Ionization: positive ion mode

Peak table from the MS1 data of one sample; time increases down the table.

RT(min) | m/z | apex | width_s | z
4.62 | 219.096 | 8.5e1 | 3 | -
4.63 | 101.007 | 6.1e1 | 88 | -
4.65 | 783.293 | 2.1e2 | 3 | -
4.65 | 437.139 | 1.2e2 | 3 | -
4.66 | 182.958 | 7.1e1 | 21 | -
4.66 | 603.205 | 5.9e1 | 5 | -
4.68 | 306.088 | 1.5e2 | 4 | -
4.69 | 130.063 | 1.6e2 | 4 | 1
4.69 | 305.082 | 1.1e2 | 3 | -
4.69 | 310.084 | 8.5e1 | 3 | -
4.71 | 292.070 | 7.5e1 | 5 | -
4.71 | 147.929 | 6.0e1 | 6 | -
4.72 | 186.952 | 6.1e1 | 4 | -
4.73 | 305.969 | 5.5e1 | 3 | -
4.74 | 563.056 | 1.1e2 | 6 | 1
4.74 | 325.098 | 7.9e1 | 4 | -
4.74 | 489.123 | 7.6e1 | 3 | -
4.74 | 373.116 | 6.8e1 | 3 | -
4.74 | 283.051 | 6.1e1 | 4 | -
4.74 | 207.135 | 5.7e1 | 2 | -
4.76 | 125.961 | 5.9e1 | 4 | -
4.77 | 177.050 | 7.1e1 | 17 | -
4.78 | 405.060 | 5.4e1 | 2 | -
4.79 | 271.084 | 6.6e1 | 3 | -
4.81 | 471.115 | 8.5e1 | 4 | -
4.82 | 392.032 | 1.1e2 | 6 | -
4.82 | 426.148 | 8.8e1 | 4 | -
4.82 | 447.081 | 6.2e1 | 4 | -
4.83 | 1415.216 | 2.3e2 | 3 | 1
4.83 | 771.083 | 1.8e2 | 5 | 1
4.83 | 603.046 | 1.6e2 | 4 | -
4.83 | 431.105 | 1.5e2 | 5 | -
4.83 | 803.086 | 1.4e2 | 3 | -
4.83 | 789.103 | 1.3e2 | 4 | -
4.83 | 601.046 | 1.2e2 | 4 | -
4.83 | 1073.144 | 1.2e2 | 4 | -
4.83 | 477.024 | 8.6e1 | 6 | -
4.83 | 798.108 | 7.8e1 | 2 | -
4.83 | 415.008 | 6.5e1 | 5 | -
4.83 | 1205.035 | 6.4e1 | 8 | -
4.83 | 767.085 | 6.3e1 | 6 | -
4.83 | 711.126 | 5.6e1 | 4 | -
4.84 | 679.134 | 2.1e2 | 3 | 1
4.84 | 440.016 | 2.1e2 | 8 | 1
4.84 | 207.799 | 2.1e2 | 2 | -
4.84 | 226.076 | 1.9e2 | 4 | -
4.84 | 1074.135 | 1.8e2 | 4 | -
4.84 | 633.094 | 1.6e2 | 3 | 1
4.84 | 383.102 | 1.5e2 | 3 | -
4.84 | 527.089 | 1.5e2 | 3 | -
4.84 | 517.122 | 1.4e2 | 3 | -
4.84 | 547.129 | 1.3e2 | 3 | -
4.84 | 776.073 | 1.3e2 | 4 | -
4.84 | 465.041 | 1.2e2 | 4 | -
4.84 | 208.284 | 1.2e2 | 2 | -
4.84 | 715.012 | 1.1e2 | 4 | 1
4.84 | 1061.120 | 1.1e2 | 4 | 1
4.84 | 809.045 | 1.0e2 | 7 | -
4.84 | 664.110 | 1.0e2 | 4 | -
4.84 | 1059.122 | 9.9e1 | 3 | -
4.84 | 665.113 | 9.3e1 | 4 | -
4.84 | 531.099 | 9.0e1 | 3 | -
4.84 | 749.081 | 8.9e1 | 4 | -
4.84 | 513.086 | 8.4e1 | 3 | -
4.84 | 987.186 | 7.9e1 | 4 | -
4.84 | 331.112 | 7.8e1 | 2 | -
4.84 | 861.010 | 7.7e1 | 4 | -
4.84 | 147.042 | 7.5e1 | 5 | -
4.84 | 147.930 | 7.5e1 | 30 | -
4.84 | 1021.220 | 7.2e1 | 2 | -
4.84 | 623.058 | 7.2e1 | 3 | -
4.84 | 1474.136 | 6.9e1 | 2 | 1
4.84 | 369.092 | 6.6e1 | 3 | -
4.84 | 223.058 | 6.0e1 | 4 | -
4.84 | 1203.044 | 6.0e1 | 4 | -
4.84 | 1471.145 | 5.5e1 | 3 | -
4.85 | 655.196 | 1.7e2 | 2 | -
4.85 | 621.062 | 1.5e2 | 4 | -
4.85 | 698.174 | 1.5e2 | 3 | -
4.85 | 619.060 | 8.2e1 | 4 | -
4.85 | 1049.173 | 6.3e1 | 3 | 1
4.85 | 347.093 | 5.8e1 | 4 | -
4.85 | 1060.152 | 5.5e1 | 4 | -
4.85 | 766.089 | 9.0e1 | 7 | -
4.85 | 327.061 | 7.5e1 | 7 | -
4.85 | 315.125 | 6.5e1 | 3 | -
4.86 | 355.004 | 1.7e2 | 6 | -
4.87 | 763.140 | 1.3e2 | 3 | -
4.87 | 233.966 | 1.3e2 | 8 | -
4.90 | 364.057 | 1.1e2 | 4 | -
4.90 | 792.986 | 8.4e1 | 3 | -
4.91 | 325.046 | 1.7e2 | 8 | -
4.91 | 719.096 | 1.7e2 | 4 | -
4.91 | 743.072 | 1.6e2 | 4 | -
4.91 | 864.946 | 1.5e2 | 4 | 1
4.91 | 733.077 | 1.5e2 | 4 | -
4.91 | 860.977 | 1.4e2 | 4 | -
4.91 | 396.016 | 1.3e2 | 4 | -
4.91 | 209.066 | 1.3e2 | 4 | -
4.91 | 1133.061 | 1.3e2 | 4 | 1
